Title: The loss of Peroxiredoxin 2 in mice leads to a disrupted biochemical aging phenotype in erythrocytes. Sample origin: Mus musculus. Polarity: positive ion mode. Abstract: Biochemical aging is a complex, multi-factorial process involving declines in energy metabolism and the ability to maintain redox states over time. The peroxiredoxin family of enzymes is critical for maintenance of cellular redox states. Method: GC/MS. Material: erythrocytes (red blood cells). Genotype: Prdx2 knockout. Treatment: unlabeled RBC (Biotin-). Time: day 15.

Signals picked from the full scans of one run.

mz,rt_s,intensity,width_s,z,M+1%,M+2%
72.4,960,3.4e5,2,-,-,-
206.4,964,5.1e5,2,-,-,-
340.8,972,3.2e5,2,-,-,-
206.3,977,3.8e5,8,-,-,-
72.4,977,3.7e5,3,-,-,-
341.1,978,5.2e5,24,-,-,-
311.3,984,8.7e5,2,1,20,10
206.2,986,4.4e5,2,-,-,-
146.9,991,3.4e5,2,-,-,-
206.2,999,3.4e5,4,-,-,-
206.5,1005,4.3e5,1,-,-,-
146.7,1006,3.8e5,2,-,-,-
206.2,1013,3.6e5,3,-,-,-
72.6,1016,5.5e5,1,-,-,-
206.4,1021,4.6e5,3,-,-,-
206.3,1027,3.2e5,5,-,-,-
206.4,1044,3.5e5,2,-,-,-
311.3,1045,3.3e5,2,-,-,-
206.5,1070,5.4e5,1,-,-,-
206.1,1072,3.5e5,5,-,-,-
